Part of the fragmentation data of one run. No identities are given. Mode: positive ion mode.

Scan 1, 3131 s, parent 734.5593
184.0683 100
185.0615 28
186.0555 12

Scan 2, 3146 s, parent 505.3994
137.1296 5
235.2462 3
361.4167 2
363.6695 2
387.4253 2
393.4283 2
429.6980 3
431.4716 2
446.3821 3
447.6669 5
448.4825 2
449.4657 20
459.5629 5
463.5449 5
486.5757 4
487.5089 100
488.5070 9
497.2405 3

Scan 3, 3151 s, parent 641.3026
249.2617 6
267.2860 75
339.9875 27
585.4137 2
621.8941 2
623.6601 31
624.3439 100

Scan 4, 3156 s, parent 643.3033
267.2822 30
269.3380 12
340.1346 5
341.1361 6
342.0725 13
624.8489 8
626.2342 100

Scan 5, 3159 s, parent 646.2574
309.3488 17
363.2559 6
364.4380 21
458.5497 6
525.7936 8
548.5958 11
570.6897 7
571.8736 7
582.7235 7
584.0830 8
586.8097 7
587.7319 5
589.6300 6
590.4673 8
601.7349 5
604.1736 5
610.6155 8
613.6285 5
627.6396 31
628.6362 100
629.5278 26
637.5028 8

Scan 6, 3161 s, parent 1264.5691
298.2144 5
307.3091 55
309.2875 100
310.2408 41
353.3340 6
401.1929 6
482.3426 5
574.4603 5
595.4867 5
613.4864 10
653.2389 10
733.5395 7
743.7640 7
782.7228 41
783.6577 27
785.7030 5
894.6515 7
898.6150 6
1010.7283 5
1030.0479 8
1060.7772 5
1247.7662 5

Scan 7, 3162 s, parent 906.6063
111.0388 3
123.1169 4
133.0861 11
135.1168 5
171.1373 5
177.1115 4
184.0733 31
199.1697 17
227.2008 25
253.2164 17
254.2200 11
255.2328 5
258.0171 3
281.2480 5
308.0657 8
309.2788 100
310.2826 37
311.2856 5
364.3514 4
480.1682 4
510.0746 3
656.9097 5

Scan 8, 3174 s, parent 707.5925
184.0985 100
185.1136 24
186.0612 9
661.5281 20
689.7674 4

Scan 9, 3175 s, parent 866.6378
183.9910 17
227.1690 2
297.3666 3
492.4359 3
679.7804 4
680.8185 4
681.6216 100
734.6242 4
735.5842 7
781.7381 2
806.7618 4
807.7451 4
808.6705 53
830.7637 2
848.7369 8
849.6119 3

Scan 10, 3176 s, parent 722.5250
184.0910 100
185.0693 20
186.0953 8
359.3393 31
361.3674 16
362.3003 53
364.2919 95
581.5668 4
597.5649 3
598.5893 8
662.4858 5
704.5857 22

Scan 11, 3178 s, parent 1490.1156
732.6324 89
746.6704 13
758.6727 100
772.6534 14
915.6649 5
941.6975 5
1431.0790 6

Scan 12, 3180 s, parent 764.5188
184.1282 2
227.2262 7
255.2747 6
283.2994 11
579.6310 10
623.5669 100

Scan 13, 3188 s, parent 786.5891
124.9998 4
184.0734 100
185.0770 22
186.0777 10

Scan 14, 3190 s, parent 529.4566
123.1248 3
149.1671 2
217.2558 3
245.2365 3
283.3507 2
328.3286 5
347.3980 2
357.4370 5
367.3141 2
385.4261 3
412.5076 100
413.1738 4
454.5577 2
466.6859 2
473.3728 14
511.5322 46
512.4890 17

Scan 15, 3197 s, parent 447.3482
85.1070 29
99.0852 20
141.1285 90
149.0733 7
289.0829 100
289.7108 2
307.1836 37

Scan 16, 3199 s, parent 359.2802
105.0805 14
107.0926 28
121.1625 14
123.1596 44
129.1063 31
135.1346 72
145.1393 48
159.1638 18
165.0581 16
191.0400 28
197.2060 18
201.2143 56
211.2080 23
225.0555 36
227.2794 14
247.1548 47
289.3544 21
303.3141 14
314.2478 18
331.2950 42
341.3561 100
342.3126 33

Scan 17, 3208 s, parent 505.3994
109.1281 3
123.1000 8
137.1455 4
151.1890 3
165.1247 5
167.1241 3
221.2277 4
237.2341 3
239.2875 3
326.3553 11
379.4230 5
393.4336 3
445.4335 4
446.4461 4
447.4174 13
449.3869 34
459.5356 7
469.4991 6
477.5070 4
487.4242 100
488.4724 9
497.2786 5

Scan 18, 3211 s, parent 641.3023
249.3015 4
340.0087 25
622.2100 5
624.1814 100
624.9412 3

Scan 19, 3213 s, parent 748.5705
184.0875 100
185.0762 26
186.1644 11
359.3076 21
361.3361 9
362.2558 7
364.2714 3
388.2896 44
390.3300 71
563.6069 10
607.6967 6
624.6511 6
730.6815 24

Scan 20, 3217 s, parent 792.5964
184.0430 63
185.0285 3
605.6375 3
606.6840 5
607.6609 26
649.6222 7
650.6591 25
651.6075 100

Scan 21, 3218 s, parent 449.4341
137.1327 12
141.1870 20
142.1420 12
179.2132 10
211.1841 10
225.1880 17
239.2437 15
253.2487 17
267.2484 22
281.2792 25
290.2140 14
291.2198 22
295.2641 18
309.3074 32
323.3320 23
337.3707 19
351.3528 16
365.3782 22
379.3824 17
393.3851 15
403.4871 13
431.4517 100

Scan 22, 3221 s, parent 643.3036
249.0999 3
250.3142 2
267.3223 48
268.2835 20
269.2684 15
340.0693 5
341.1558 5
342.0444 13
624.9951 9
626.3373 100

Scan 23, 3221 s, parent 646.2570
267.2176 6
268.3299 8
295.1017 6
309.3322 13
342.1439 10
445.4144 6
517.9932 6
571.4678 7
583.3568 7
587.7147 6
589.3201 16
590.5673 12
599.6896 8
601.5958 8
609.2678 6
610.6235 7
614.4614 6
615.8871 6
627.6703 48
628.6859 100
629.5886 37
638.0166 10

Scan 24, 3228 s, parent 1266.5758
309.2896 89
502.3997 24
504.5364 30
507.4362 27
577.6588 37
616.4387 21
667.4906 58
692.5501 59
717.8131 39
784.5983 100
786.1224 51
844.5416 36
851.5370 32
897.7119 25
901.7148 22
1045.8439 26
1063.8956 41
1086.0101 36
1179.0312 25
1208.2018 46
1221.5996 22
1249.8036 51

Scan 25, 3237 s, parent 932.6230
256.0084 11
287.0176 8
310.0466 8
504.3809 14
524.5215 7
526.6702 13
586.4302 8
603.4181 12
609.6985 13
625.4793 9
650.4302 11
653.5894 8
655.7379 21
691.9111 9
789.6044 7
872.7912 100
873.7703 15
898.8842 16
909.8199 9
913.7465 16
914.8944 69
915.7496 27

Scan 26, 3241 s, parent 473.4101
89.0413 6
106.9957 3
113.1129 5
114.0931 4
132.1118 4
134.9880 47
135.9675 15
137.0923 13
177.1797 4
201.1436 3
202.2106 3
247.2151 16
248.1349 25
249.1537 19
351.4156 6
359.2151 16
360.3162 60
361.2796 100
416.6636 4
417.3042 19
454.5103 3
455.5084 10

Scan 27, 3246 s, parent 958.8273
255.1192 17
267.2040 20
296.2754 25
308.2914 51
311.3435 18
368.4247 21
395.1550 24
497.5546 22
532.3712 17
605.6163 18
616.8246 28
634.5639 31
702.6871 23
830.9151 19
848.7522 27
900.9012 45
902.7003 18
923.8439 35
925.1101 60
940.7675 100
941.8116 68
949.9986 18

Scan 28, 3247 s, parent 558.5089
233.1591 6
259.1992 6
271.3105 7
397.4870 5
413.4625 6
417.4773 5
436.2581 5
442.4794 5
470.6950 8
471.6594 6
483.3517 6
495.3991 8
497.7327 5
500.4336 9
501.4472 9
502.3755 58
503.5309 5
523.2458 10
539.7177 53
540.5730 100
541.4637 39
549.6148 8

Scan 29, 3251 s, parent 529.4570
151.1675 3
157.0698 2
189.2379 8
205.2355 4
217.2159 17
219.0803 4
221.1864 7
291.3343 4
313.3374 3
429.5115 5
431.8281 2
440.6599 3
445.4680 5
453.7002 2
466.6855 6
471.6759 4
473.3293 4
483.5661 8
493.5482 9
511.5775 100
512.6064 9
516.1506 3

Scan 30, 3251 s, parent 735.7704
184.0735 78
185.0772 8
186.0784 4
361.2736 5
368.3888 96
369.3923 100
376.2607 2
387.2895 4

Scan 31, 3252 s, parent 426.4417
103.0310 34
194.9961 100
197.0123 38
210.9905 57
213.0040 37
228.7856 35
229.0029 68
263.0587 94
265.0763 82
279.0538 34
279.0904 59
300.3267 63
396.4199 59
408.4182 49

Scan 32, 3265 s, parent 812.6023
184.0443 100
185.0940 20
186.1335 6
207.9871 4
605.6347 3
627.6505 40
714.6467 3
725.6620 5
753.6232 9

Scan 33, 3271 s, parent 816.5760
184.0470 15
629.7060 3
630.6769 4
631.6667 100
675.6373 48

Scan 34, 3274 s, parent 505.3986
123.0449 12
179.1667 5
193.1506 3
211.2034 4
221.1597 3
249.3077 3
277.2862 4
283.1419 4
305.2818 4
361.3794 4
379.4431 5
393.4162 3
421.4618 4
445.3328 6
447.6674 5
449.4377 19
450.2437 3
477.5765 3
486.5468 5
487.5559 100
488.4908 10
497.0326 5

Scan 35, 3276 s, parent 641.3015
95.0854 5
97.1012 4
109.1012 5
123.1167 4
133.0862 3
165.0916 3
183.1018 4
309.2789 100
333.3265 7
334.3325 3
335.3423 6
340.0061 6
363.1727 9
364.1761 14
365.1790 11
420.2344 3
421.2430 3
472.1960 14
473.2000 22
528.2602 15
529.2625 34
585.3266 20

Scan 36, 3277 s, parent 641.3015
267.2428 29
309.2605 48
333.3630 4
335.3664 2
339.9467 12
364.2140 2
420.2881 4
421.3341 5
477.3868 4
528.3497 4
529.2986 8
583.4507 3
584.4567 27
585.3654 100
622.6704 16
623.6234 22
624.3647 42

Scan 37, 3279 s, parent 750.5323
184.0593 4
266.2492 4
267.3010 4
364.2936 84
365.2815 100
366.2408 53
375.3276 2
385.3344 23
386.2952 43
387.2722 33
388.2293 3
389.2229 2
390.2530 8
393.3388 6
565.5430 2
609.5358 16
731.6571 5
732.5580 37

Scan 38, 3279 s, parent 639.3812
307.1097 8
363.1726 50
415.1315 3
419.2350 17
471.1934 47
475.2977 3
527.2562 100
583.3192 89
639.3816 26

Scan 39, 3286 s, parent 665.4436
281.3495 5
309.2869 21
311.3438 2
371.0727 16
459.2734 3
524.6473 3
539.4987 2
553.1433 8
567.4738 2
581.4576 3
591.5507 3
605.6696 3
607.8337 7
608.5317 11
609.5015 100
619.6785 3
629.7121 4
630.7275 19
637.2889 3
646.6756 7
647.6348 40
648.6734 28

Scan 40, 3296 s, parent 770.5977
184.0658 100
185.0312 25
186.0523 9
386.2227 2
629.5623 8
647.5051 4
710.4262 3
711.5284 3
727.4985 43

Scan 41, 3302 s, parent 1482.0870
716.7042 32
730.6881 4
734.5879 57
735.6225 92
736.7021 51
745.3525 4
746.6230 54
747.6321 100
748.6102 71
749.6494 15
750.7383 6
760.7570 14
761.7205 14
762.8018 9
766.6224 44
780.7191 6
918.7019 5
919.7048 4
930.8018 6
931.7471 4
949.7950 4
1423.2135 14

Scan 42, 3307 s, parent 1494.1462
734.6672 90
748.6890 13
760.6689 100
774.6915 13
917.7397 5
943.8627 5
1435.1177 5

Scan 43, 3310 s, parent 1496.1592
734.6558 60
735.6362 86
736.6149 48
748.6348 8
749.6386 13
750.6470 7
760.6786 58
761.6434 100
762.6094 58
774.6445 8
775.6713 14
776.6571 9
917.7047 2
918.6677 5
919.6461 4
943.8103 3
944.7413 5
945.7281 5
1437.0131 11

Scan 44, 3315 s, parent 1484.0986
716.7336 32
718.6218 100
719.4135 9
722.6952 5
730.7225 4
732.7320 5
736.5771 13
748.5496 5
749.6514 10
750.5363 10
760.7883 6
766.7198 43
768.6337 25
780.5192 8
792.7836 7
890.5276 5
901.8669 15
949.8097 5
951.6515 8
1104.8988 5
1425.1034 12
1484.0975 6

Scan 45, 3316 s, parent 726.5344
267.3328 3
361.3158 17
362.3187 33
363.3470 20
364.3264 76
365.3107 100
366.2925 46
585.6075 3
707.6757 14
708.6500 39

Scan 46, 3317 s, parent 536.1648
147.0657 11
149.0450 56
167.0555 9
221.0846 14
223.0637 12
225.0429 5
239.0949 5
281.0512 100
299.0619 93
326.9659 12
341.0179 16
344.9767 21
355.0703 4
359.0285 14
415.0369 56
503.1067 3

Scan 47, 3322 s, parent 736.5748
124.9999 3
184.0736 100
185.0772 25
186.0779 10

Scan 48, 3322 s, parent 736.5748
184.0557 100
185.0777 26
186.0730 10

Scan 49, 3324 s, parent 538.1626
147.0659 18
149.0450 89
150.0438 10
151.0417 26
167.0555 16
221.0845 15
223.0670 13
281.0513 86
282.0516 38
283.0484 99
299.0619 77
300.0624 35
301.0590 92
328.9633 15
341.0177 9
343.0150 21
344.9761 12
346.9740 31
361.0262 18
415.0365 12
416.0362 17
417.0350 100

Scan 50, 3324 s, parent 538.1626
281.0678 8
282.0875 5
283.1019 11
299.0482 2
301.0886 3
504.3090 3
505.1360 38
521.0973 100
521.7794 3

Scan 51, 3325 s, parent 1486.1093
717.7678 4
718.6224 75
732.6593 22
735.6304 2
744.7205 4
767.6033 2
768.6233 100
778.7654 3
782.8113 9
794.7322 5
853.8589 3
901.5273 6
951.6958 7
1426.8213 5

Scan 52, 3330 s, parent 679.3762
305.3079 20
322.0204 46
323.3187 100
623.3721 22
660.4645 3
661.7588 27
662.4136 70

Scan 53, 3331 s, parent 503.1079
123.1167 3
147.0659 16
149.0451 100
167.0555 16
221.0847 23
233.1180 4
239.0949 8
264.2690 5
281.0513 70
299.0620 62
326.9656 22
341.0179 18
344.9768 44
359.0286 15
415.0370 41

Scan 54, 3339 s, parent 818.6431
184.0569 64
552.3463 7
632.8115 3
633.6595 35
677.6237 100
758.7462 2
759.6504 15
760.6565 20

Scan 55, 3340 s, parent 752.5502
266.3281 3
267.3269 3
361.2821 15
362.2706 24
363.2849 15
364.2692 56
365.2747 74
366.2878 34
369.3396 3
387.2910 20
388.3158 36
389.3146 29
390.3030 69
391.2771 100
392.2692 60
583.5540 3
610.6612 4
611.6456 24
733.8987 7
734.6008 65
735.7351 5

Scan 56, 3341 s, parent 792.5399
184.0737 14
605.5822 3
606.6832 7
607.6200 17
651.5771 100
732.5747 2

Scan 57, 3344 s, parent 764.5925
124.9996 4
184.0735 100
185.0771 43
186.0779 45
187.0813 9
188.0829 2

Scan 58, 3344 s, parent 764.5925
184.0328 100
185.0884 57
186.0948 65
187.0136 11
188.1292 3
378.2858 2
379.4049 3
382.4599 53
383.4178 50
404.4422 3
467.3179 2
498.8879 3
578.8945 2
579.6125 75
609.7454 4
623.6665 8
721.6053 7

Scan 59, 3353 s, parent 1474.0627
361.3739 10
364.2821 36
387.3067 3
390.3060 2
609.5928 7
640.6464 4
706.5537 5
724.7375 28
732.6699 4
750.5767 100
768.6443 29
822.7419 3
946.8184 7
952.4380 10
972.7540 30
1169.7742 3
1455.8448 7

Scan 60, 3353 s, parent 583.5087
135.1601 5
171.1951 6
201.1548 6
203.2373 8
267.2964 7
269.1879 21
271.1920 7
277.2262 8
279.2386 100
285.2641 17
287.1862 7
297.3695 4
368.3952 8
369.3149 19
425.3683 6
471.3961 8
491.5266 15
509.5667 8
527.3196 83
547.6571 6
565.4841 42
566.6152 8

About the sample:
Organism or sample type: Homo sapiens
Acquired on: LTQ Orbitrap Velos
Preparation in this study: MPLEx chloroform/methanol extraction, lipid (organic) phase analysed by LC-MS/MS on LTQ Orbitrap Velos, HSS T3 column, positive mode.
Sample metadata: time: 24 h; treatment: mock infection; extract: MPLEx chloroform phase (lipids); method: lipidomics, positive mode, HSS T3 column, LTQ Orbitrap Velos; material: primary human microvascular endothelial cells
Dataset: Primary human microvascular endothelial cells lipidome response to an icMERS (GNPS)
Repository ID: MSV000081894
